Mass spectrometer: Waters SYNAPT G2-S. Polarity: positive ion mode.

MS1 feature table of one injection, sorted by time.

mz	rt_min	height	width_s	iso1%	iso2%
135.991	7.06	1.3e2	9	-	-
343.293	7.09	8.7e2	4	-	-
903.728	7.09	4.1e2	7	-	-
247.891	7.09	3.4e2	15	-	-
201.955	7.09	2.8e2	7	-	-
215.887	7.09	2.7e2	6	-	-
243.883	7.09	2.4e2	12	-	-
447.343	7.09	1.8e2	8	-	-
575.499	7.11	2.9e2	37	-	-
295.187	7.11	2.5e2	8	-	-
291.155	7.11	2.4e2	10	-	-
193.157	7.11	2.2e2	6	-	-
96.971	7.11	2.1e2	6	-	-
429.241	7.11	2.0e2	19	-	-
529.269	7.12	5.3e2	8	-	-
117.959	7.12	4.7e2	6	-	-
921.712	7.12	4.3e2	21	-	-
97.965	7.12	3.1e2	11	-	-
237.146	7.12	2.1e2	6	-	-
138.970	7.12	1.8e2	11	-	-
899.784	7.12	1.6e2	8	-	-
183.095	7.12	1.3e2	6	-	-
905.740	7.14	3.3e2	11	-	-
191.932	7.14	3.0e2	7	-	-
201.888	7.14	2.4e2	5	-	-
307.860	7.14	2.4e2	12	-	-
178.122	7.14	1.5e2	7	-	-
313.273	7.14	1.0e2	9	-	-
261.109	7.15	7.0e2	11	-	-
631.252	7.15	3.2e2	5	-	-
855.745	7.15	3.2e2	6	-	-
301.162	7.15	2.4e2	13	-	-
251.163	7.15	2.0e2	7	-	-
156.041	7.17	6.6e2	40	-	-
1034.545	7.17	2.6e2	14	-	-
279.862	7.17	2.0e2	35	-	-
185.883	7.17	1.9e2	22	-	-
536.762	7.17	1.7e2	5	-	-
102.012	7.17	1.6e2	7	-	-
529.264	7.17	1.5e2	15	-	-
111.968	7.17	8.9e1	4	-	-
124.964	7.19	5.2e2	38	-	-
272.256	7.19	4.8e2	3	-	-
173.077	7.19	4.1e2	13	-	-
307.857	7.19	2.1e2	11	-	-
241.882	7.19	1.7e2	9	-	-
174.127	7.19	1.1e2	20	-	-
657.307	7.20	2.1e2	4	-	-
197.914	7.20	1.5e2	13	-	-
193.915	7.20	1.4e2	7	-	-
271.185	7.21	4.8e2	8	-	-
563.375	7.21	2.0e2	9	-	-
262.112	7.21	1.5e2	18	-	-
158.095	7.21	1.2e2	13	-	-
919.719	7.22	4.7e2	5	-	-
315.176	7.22	2.2e2	6	-	-
239.089	7.22	1.7e2	5	-	-
275.159	7.22	1.3e2	17	-	-
124.086	7.24	1.8e2	33	-	-
232.888	7.24	1.6e2	10	-	-
269.095	7.24	1.2e2	8	-	-
171.137	7.26	5.7e2	7	-	-
1029.330	7.26	4.9e2	3	-	-
219.173	7.26	3.4e2	6	-	-
267.158	7.26	2.3e2	18	-	-
882.752	7.26	2.1e2	22	-	-
250.177	7.26	2.1e2	14	-	-
447.345	7.26	2.0e2	9	-	-
233.075	7.26	1.5e2	12	-	-
107.085	7.26	1.2e2	7	-	-
317.047	7.26	9.7e1	8	-	-
373.182	7.27	3.9e2	8	-	-
167.917	7.27	3.7e2	19	-	-
411.139	7.27	3.6e2	7	-	-
895.703	7.27	3.3e2	28	-	-
243.883	7.27	2.5e2	12	-	-
601.520	7.27	2.0e2	16	-	-
257.116	7.30	1.0e3	7	-	-
395.165	7.30	3.6e2	10	-	-
413.262	7.30	3.4e2	6	-	-
262.855	7.30	2.2e2	21	-	-
119.085	7.30	1.8e2	26	-	-
149.905	7.30	1.6e2	16	-	-
945.728	7.30	1.3e2	11	-	-
121.028	7.32	5.3e2	7	-	-
243.119	7.32	2.3e2	9	-	-
178.122	7.32	1.8e2	21	-	-
350.251	7.32	1.8e2	19	-	-
101.964	7.32	1.2e2	10	-	-
881.750	7.34	4.0e2	18	-	-
126.959	7.34	2.9e2	12	-	-
627.217	7.34	2.6e2	9	-	-
144.981	7.34	2.0e2	10	-	-
108.961	7.34	2.0e2	34	-	-
219.895	7.34	1.7e2	20	-	-
125.985	7.39	3.7e2	10	-	-
201.956	7.39	3.3e2	10	-	-
173.972	7.39	1.7e2	12	-	-
215.888	7.39	1.7e2	12	-	-
114.971	7.39	1.5e2	9	-	-
